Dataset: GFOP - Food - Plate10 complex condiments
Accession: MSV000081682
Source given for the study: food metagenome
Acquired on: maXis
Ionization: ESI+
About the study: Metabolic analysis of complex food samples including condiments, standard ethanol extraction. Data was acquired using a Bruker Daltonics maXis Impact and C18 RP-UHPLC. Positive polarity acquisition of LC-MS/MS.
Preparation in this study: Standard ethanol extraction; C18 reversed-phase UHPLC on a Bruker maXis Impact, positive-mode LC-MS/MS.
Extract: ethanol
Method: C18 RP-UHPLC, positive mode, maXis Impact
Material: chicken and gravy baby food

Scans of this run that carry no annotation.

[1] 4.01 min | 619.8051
86.096 18
104.052 5
129.102 8
141.101 5
147.112 8
169.096 6
181.097 33
209.092 37
210.095 5
229.117 6
231.061 4
240.134 5
257.160 12
258.144 20
275.171 16
294.181 12
297.155 21
322.175 6
344.144 19
346.208 13
362.100 7
415.971 5
426.233 6
437.202 10
443.260 100
444.263 26
445.263 4
455.985 5
475.993 6
477.987 11
534.217 8
540.003 30
552.227 43
553.230 14
556.342 10
558.012 10

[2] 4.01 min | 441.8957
72.081 3
84.083 4
86.098 10
91.055 4
104.052 4
110.071 13
118.083 6
119.048 10
120.081 27
129.102 15
136.075 100
137.074 5
146.063 4
147.040 7
155.083 5
159.115 7
169.131 7
173.092 9
176.120 4
183.150 5
184.072 9
191.115 7
197.130 4
201.088 6
205.118 10
219.113 5
223.157 11
231.124 44
232.126 4
241.128 4
251.149 6
265.118 18
293.109 9
328.224 5
364.154 5
365.155 4

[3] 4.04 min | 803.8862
114.054 30
120.081 92
129.102 23
133.060 19
147.076 27
157.060 21
159.076 41
175.072 26
183.076 32
187.072 48
201.087 100
203.066 25
203.085 32
233.096 24
242.113 28
258.107 33
270.107 45
272.088 60
274.116 33
290.097 68
314.116 27
316.113 58
332.126 41
334.138 29
361.135 36
385.134 61
403.149 73
405.177 20
474.184 47
490.181 30
603.222 29
779.733 20

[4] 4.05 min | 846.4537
86.097 8
129.102 8
157.133 21
185.128 29
219.134 9
230.076 19
299.170 14
315.166 8
320.181 14
330.164 7
343.159 25
344.145 14
397.171 13
414.198 100
415.191 38
444.208 10
445.195 9
482.261 10
498.220 7
499.285 37
500.279 18
510.257 9
515.241 8
516.234 7
527.281 41
528.274 20
611.304 11
628.325 26
629.318 13
662.329 8
697.349 9
698.343 7
715.355 10
716.348 7
828.442 7
846.454 59

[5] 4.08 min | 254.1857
91.057 4
114.067 58
126.067 7
152.061 7
155.050 6
155.084 15
165.071 8
166.075 5
167.074 16
182.095 7
183.080 8
192.081 6
210.093 19
210.159 48
211.164 6
228.103 29
236.177 4
254.186 100

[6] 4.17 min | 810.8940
114.055 22
120.080 77
143.117 25
147.076 27
157.060 28
159.078 30
175.072 23
183.077 39
187.071 40
201.087 100
203.084 46
233.098 24
242.115 23
252.096 21
258.109 30
261.093 29
270.108 56
272.088 75
274.102 21
288.119 24
290.097 68
302.153 22
316.114 57
332.126 54
334.137 33
361.137 31
385.136 64
403.148 77
447.153 22
474.183 48
490.179 29
518.188 24
603.224 26
779.399 20
779.730 35
780.070 28

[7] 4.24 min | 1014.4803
120.081 8
127.087 6
129.102 9
159.076 6
171.074 9
201.090 7
248.086 8
268.129 7
274.104 7
288.119 6
290.094 14
313.151 6
316.113 7
325.150 6
385.137 11
400.180 7
403.142 15
404.136 6
474.181 28
490.178 12
596.296 7
603.228 22
604.229 8
633.283 7
676.409 13
699.789 8
712.875 6
734.249 6
747.445 8
784.383 6
805.294 9
806.299 7
876.338 6
1004.551 14
1010.991 7
1014.476 100

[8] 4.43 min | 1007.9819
120.081 3
199.072 4
203.067 3
217.082 4
272.087 3
303.208 4
314.098 4
332.111 8
391.149 3
401.127 12
402.129 3
419.139 12
420.138 3
512.159 3
530.173 20
531.167 5
548.182 22
549.186 6
621.211 3
676.413 15
677.410 4
679.220 17
680.225 6
747.443 4
750.258 24
751.265 7
818.488 5
819.487 4
841.919 3
863.344 7
947.530 3
1004.551 9
1005.547 7
1006.021 3
1006.479 4
1007.979 100

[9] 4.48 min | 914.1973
86.097 22
120.080 28
129.102 15
130.048 12
157.133 16
185.128 12
199.071 24
201.086 14
203.080 21
217.132 15
245.126 10
268.094 11
274.103 18
296.084 16
314.099 42
316.111 22
332.110 83
333.115 15
360.150 15
375.150 13
385.132 13
387.187 13
403.146 100
404.149 21
426.201 13
488.249 16
514.179 15
532.189 58
533.188 14
663.229 15
734.267 17
735.267 10
881.934 14
887.121 16
887.456 17
887.783 10

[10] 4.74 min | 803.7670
86.097 8
110.072 6
120.080 55
121.084 5
129.102 42
156.076 28
169.134 5
173.128 5
185.164 5
197.092 10
197.130 6
201.123 5
227.105 6
242.185 6
254.112 13
255.110 9
273.119 9
284.170 9
340.196 6
355.211 6
358.204 8
368.192 8
373.186 46
374.183 13
386.200 8
401.180 100
402.185 24
469.253 7
486.270 7
514.265 35
515.267 14
588.259 6
613.331 13
614.328 5
706.378 5
803.769 7

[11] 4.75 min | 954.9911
86.097 4
104.053 14
120.079 7
129.103 9
217.086 5
237.126 5
245.094 24
316.149 6
318.146 4
328.132 6
330.114 7
346.143 15
347.145 4
348.119 14
349.123 5
443.158 23
444.161 4
461.169 36
462.175 9
463.164 5
516.222 4
532.253 4
555.363 4
560.239 36
561.233 7
592.346 6
673.320 11
674.874 6
675.367 5
720.431 4
783.473 4
807.928 5
832.452 5
942.517 7
943.519 4
954.989 100

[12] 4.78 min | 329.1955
107.047 4
145.100 3
149.060 5
149.095 4
159.105 9
179.104 3
187.101 5
188.107 100
189.112 7
202.110 4
216.139 100
217.141 11

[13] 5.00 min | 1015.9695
84.081 6
86.094 3
129.102 7
147.074 6
171.115 2
277.118 2
318.112 2
389.190 3
417.179 3
432.215 4
449.151 3
474.707 2
520.223 3
548.224 2
557.267 5
563.248 3
676.307 3
694.283 2
696.329 2
725.340 3
734.349 3
800.363 2
819.354 3
864.376 2
928.949 2
942.432 4
942.931 4
943.439 3
943.940 3
957.956 3
958.447 2
958.964 2
1006.958 4
1012.473 2
1014.157 5
1015.967 100

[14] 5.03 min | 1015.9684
84.078 5
104.055 5
120.077 8
129.104 11
133.061 6
147.074 9
246.144 4
263.087 5
283.144 4
318.112 5
329.158 4
373.130 5
520.223 5
576.310 5
734.353 7
819.358 4
943.438 6
957.943 5
1007.967 4
1012.540 5
1012.882 4
1013.830 5
1014.160 7
1015.969 100

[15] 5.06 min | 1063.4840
104.054 9
120.078 6
129.102 15
147.073 11
169.097 6
233.158 6
240.133 7
247.146 6
266.154 6
268.122 7
286.140 6
417.176 6
432.205 11
449.154 6
520.217 6
523.225 6
527.250 5
548.212 7
563.247 7
653.284 7
654.272 7
676.312 6
694.300 6
782.858 6
783.356 7
822.386 5
913.895 6
941.410 7
991.440 10
991.966 7
1060.535 6
1060.975 6
1063.484 100

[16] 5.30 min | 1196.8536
120.080 21
171.111 5
187.144 4
199.109 12
216.099 5
234.106 11
235.109 4
259.108 29
277.118 34
313.151 5
314.139 11
331.161 100
332.163 15
336.157 12
342.130 27
346.141 5
357.143 5
364.151 31
365.154 7
427.187 4
429.166 4
445.203 23
455.214 8
576.227 5
613.270 6
630.279 15
631.285 4
705.277 5
970.496 5
1069.571 5
1114.057 4
1143.568 5
1163.586 4
1192.350 9
1192.595 6
1196.857 35

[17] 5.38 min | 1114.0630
120.080 90
121.083 17
129.103 14
186.089 19
187.143 14
207.112 14
213.087 15
216.098 18
259.107 100
260.111 20
277.118 85
278.122 15
300.123 12
314.134 15
318.141 20
336.155 38
342.131 66
346.139 18
364.149 67
365.151 16
429.163 19
455.213 32
658.360 18
684.284 16
705.270 22
757.429 20
758.429 12
870.515 17
1024.551 13
1025.542 12
1027.528 16
1027.782 13
1028.031 14
1042.557 71
1043.561 33
1114.065 41

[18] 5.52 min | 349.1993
107.085 5
109.099 4
121.100 7
123.118 5
155.110 5
159.117 4
173.119 7
195.139 8
277.222 6
295.220 5
349.198 100

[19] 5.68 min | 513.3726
100.113 5
117.137 6
126.090 4
143.118 100
144.123 9
184.073 7
203.175 22
204.182 3
259.249 4
285.227 68
286.232 11
311.206 22
312.207 3
345.285 10
346.296 3
371.264 8
427.340 6
453.318 8
513.376 7

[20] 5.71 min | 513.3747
117.137 3
143.117 100
144.120 11
203.175 8
285.228 71
286.229 13
311.206 10
513.372 3

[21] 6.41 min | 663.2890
155.010 22
173.020 3
211.037 3
229.046 6
234.976 5
337.273 100
338.276 28
622.026 10

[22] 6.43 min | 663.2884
98.984 4
155.011 24
173.022 4
211.036 3
229.047 6
234.976 5
291.002 3
337.273 100
338.277 26
622.026 10

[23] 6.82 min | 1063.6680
104.107 15
184.073 28
502.328 4
520.338 100
521.341 27
522.345 5
526.327 4
544.338 97
545.341 28
546.344 6
1063.667 30

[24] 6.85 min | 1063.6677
104.107 18
184.073 32
502.327 4
520.338 100
521.342 30
522.344 5
526.327 3
544.338 99
545.341 30
546.345 5
566.317 5
1063.669 25

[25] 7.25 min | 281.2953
81.070 2
95.086 3
97.101 2
104.107 4
105.072 4
107.088 2
119.088 3
121.102 5
136.933 7
149.135 2
154.941 5
172.953 5
184.074 4
190.960 4
192.960 3
228.978 5
263.235 3
281.295 100

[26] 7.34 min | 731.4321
123.079 1
155.012 1
184.074 7
273.179 1
291.194 1
341.304 2
342.313 1
349.198 1
350.201 1
405.224 2
639.279 3
640.276 1
731.432 100

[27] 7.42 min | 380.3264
114.066 57
140.082 16
266.283 3
291.282 3
334.325 3
336.302 4
362.282 3
362.320 18
363.319 7
380.327 100

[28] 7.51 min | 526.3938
125.000 3
184.073 70
185.077 4
227.201 100
228.204 17
341.304 8

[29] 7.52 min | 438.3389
227.200 100
228.203 16
360.300 9
362.316 13
363.320 4
406.306 43
407.311 12

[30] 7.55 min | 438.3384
98.985 6
155.011 6
227.201 100
228.204 14
339.288 12
340.293 4
360.300 11
362.317 19
363.319 5
392.326 3
406.306 53
407.309 14

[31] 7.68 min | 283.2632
83.085 79
95.087 83
97.102 85
107.085 72
109.100 38
121.100 100
125.097 79
135.043 71
135.116 65
136.928 53
149.133 38
163.144 51
180.959 64
184.074 54
201.051 40
241.132 48

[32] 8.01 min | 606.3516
77.004 4
89.060 6
95.015 4
103.021 7
133.086 4
145.068 18
147.047 100
148.048 11
149.049 4
165.058 4
184.073 5
189.097 13
190.094 5
191.074 22
192.073 4
221.077 3
239.094 16
240.094 3
341.309 10
409.228 7
467.373 7
603.311 4

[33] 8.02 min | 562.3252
77.005 6
89.059 9
95.017 3
103.021 9
117.073 5
121.032 7
128.106 3
145.068 59
146.072 7
147.047 100
148.048 15
149.045 6
161.095 5
189.092 26
190.096 7
191.074 15
221.083 8
233.113 4
235.100 8
239.092 29
240.100 7
365.198 14
366.197 6
419.351 4
420.359 3
502.397 3

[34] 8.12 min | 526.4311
89.060 49
133.087 100
169.986 13
177.111 43
184.073 40
185.077 6
195.125 5
221.138 8
283.174 7
327.201 72
328.205 13
339.289 10
524.376 12

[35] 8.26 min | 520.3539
104.109 10
184.073 100
251.047 14
307.107 25
308.116 9
363.169 39
364.169 18
419.241 11
475.304 11

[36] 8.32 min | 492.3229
184.076 31
188.069 7
251.046 27
307.109 76
308.114 9
363.173 100
364.178 22
419.232 36
441.216 11
444.326 32
460.351 11
475.302 11
489.322 46
490.252 11
490.327 42
490.396 8

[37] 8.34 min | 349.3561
184.078 6
347.341 12
349.360 100

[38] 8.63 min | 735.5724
184.073 34
379.282 100
380.285 26
381.288 3

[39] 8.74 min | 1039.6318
123.081 1
241.144 1
273.187 1
274.189 1
291.195 2
292.196 1
349.199 2
713.421 3
714.424 2
715.432 1
1035.663 1
1036.700 1
1039.631 100

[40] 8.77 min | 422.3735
114.066 8
155.008 7
309.308 4
360.298 5
362.315 4
363.318 4
390.348 100
391.352 32
392.354 4
406.302 12
422.376 24
